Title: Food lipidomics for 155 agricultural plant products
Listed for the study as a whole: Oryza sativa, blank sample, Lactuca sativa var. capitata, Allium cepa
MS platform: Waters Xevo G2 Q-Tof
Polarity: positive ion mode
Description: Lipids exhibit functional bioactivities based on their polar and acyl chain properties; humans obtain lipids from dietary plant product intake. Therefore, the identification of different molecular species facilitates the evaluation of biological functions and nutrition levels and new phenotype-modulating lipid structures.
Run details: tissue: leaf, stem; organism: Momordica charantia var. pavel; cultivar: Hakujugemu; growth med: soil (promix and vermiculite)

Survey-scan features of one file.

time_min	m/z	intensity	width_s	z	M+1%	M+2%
10.51	573.493	3.6e2	2	-	-	-
10.51	536.439	6.2e2	2	-	-	-
10.52	156.140	3.5e2	4	-	-	-
10.52	149.025	9.0e2	4	-	-	-
10.52	139.122	6.6e2	3	-	-	-
10.52	151.120	3.8e2	2	-	-	-
10.52	872.583	9.7e2	3	-	-	-
10.52	111.089	8.2e2	2	-	-	-
10.52	714.500	3.6e2	3	-	-	-
10.53	688.496	1.1e3	5	-	-	-
10.53	190.960	9.6e2	4	-	-	-
10.53	888.847	6.4e2	1	-	-	-
10.53	690.496	5.7e2	3	-	-	-
10.53	129.104	5.6e2	3	-	-	-
10.53	892.534	3.6e2	3	-	-	-
10.54	301.211	4.1e2	5	-	-	-
10.54	392.285	5.4e2	9	-	-	-
10.55	886.855	6.5e2	2	-	-	-
10.55	780.548	5.5e2	2	-	-	-
10.55	207.147	3.7e2	2	-	-	-
10.55	927.875	3.3e2	3	-	-	-
10.56	907.510	5.1e2	3	-	-	-
10.56	1249.087	4.7e2	2	-	-	-
10.56	537.438	4.0e2	2	-	-	-
10.56	757.555	3.9e2	5	-	-	-
10.57	149.023	9.8e2	8	-	-	-
10.57	693.445	7.4e2	3	-	-	-
10.57	125.108	6.9e2	5	-	-	-
10.57	279.158	4.6e2	3	-	-	-
10.57	895.550	4.4e2	2	-	-	-
10.57	139.125	4.7e2	2	-	-	-
10.57	873.566	4.3e2	2	-	-	-
10.57	710.462	3.9e2	2	-	-	-
10.57	137.106	3.8e2	8	-	-	-
10.58	872.576	8.0e2	2	-	-	-
10.58	155.118	5.8e2	7	-	-	-
10.58	778.527	5.8e2	1	-	-	-
10.58	986.928	3.9e2	1	-	-	-
10.58	716.517	3.3e2	4	-	-	-
10.58	893.543	1.3e3	4	1	63	-
10.58	892.547	5.4e2	1	-	-	-
10.58	573.489	3.6e2	3	-	-	-
10.58	167.034	3.4e2	4	-	-	-
10.58	714.501	6.0e2	3	-	-	-
10.58	536.444	4.3e2	2	-	-	-
10.58	1249.163	3.5e2	2	-	-	-
10.59	188.956	8.9e2	6	-	-	-
10.59	151.122	5.7e2	2	-	-	-
10.59	1249.120	5.0e2	3	-	-	-
10.59	427.367	4.9e2	1	-	-	-
10.59	199.167	4.8e2	3	-	-	-
10.59	986.916	6.6e2	1	-	-	-
10.59	392.281	5.5e2	2	-	-	-
10.60	129.099	4.8e2	3	-	-	-
10.60	147.931	9.2e2	3	-	-	-
10.60	142.119	3.4e2	3	-	-	-
10.61	207.161	4.4e2	2	-	-	-
10.61	427.376	4.1e2	1	-	-	-
10.61	691.505	3.9e2	1	-	-	-
10.61	170.157	3.4e2	3	-	-	-
10.61	710.471	4.5e2	4	-	-	-
10.61	671.468	3.4e2	2	-	-	-
10.61	1220.049	3.3e2	2	1	66	-
10.62	409.378	3.3e2	1	-	-	-
10.62	128.106	8.6e2	5	-	-	-
10.62	689.477	4.1e2	2	-	-	-
10.63	392.289	4.9e2	3	-	-	-
10.63	1250.107	4.8e2	1	-	-	-
10.63	796.728	4.3e2	2	-	-	-
10.63	129.104	5.6e2	2	-	-	-
10.63	279.161	3.7e2	5	-	-	-
10.64	536.432	5.7e2	4	-	-	-
10.64	125.103	4.9e2	3	-	-	-
10.64	301.216	4.9e2	4	-	-	-
10.64	714.511	3.7e2	2	-	-	-
10.65	129.108	4.4e2	2	-	-	-
10.65	177.058	3.5e2	3	-	-	-
10.65	151.120	7.9e2	1	-	-	-
10.65	1219.038	5.9e2	1	-	-	-
10.66	936.886	7.3e2	2	-	-	-
10.66	689.492	5.6e2	6	-	-	-
10.66	690.495	7.8e2	3	-	-	-
10.67	156.138	7.0e2	2	-	-	-
10.67	171.148	6.5e2	8	-	-	-
10.67	142.123	5.6e2	7	-	-	-
10.67	978.921	5.0e2	1	-	-	-
10.67	139.124	4.4e2	4	-	-	-
10.67	195.126	4.1e2	1	-	-	-
10.67	155.121	4.1e2	2	-	-	-
10.69	183.148	6.7e2	6	-	-	-
10.69	673.488	4.1e2	3	-	-	-
10.69	693.426	3.7e2	2	-	-	-
10.69	712.508	7.5e2	3	-	-	-
10.69	199.169	5.9e2	2	-	-	-
10.69	241.196	3.3e2	2	-	-	-
10.69	207.162	3.3e2	1	-	-	-
10.70	912.875	1.2e3	4	1	71	29
10.70	427.379	8.1e2	3	-	-	-
10.70	872.600	6.1e2	2	-	-	-
10.70	895.559	3.3e2	3	-	-	-
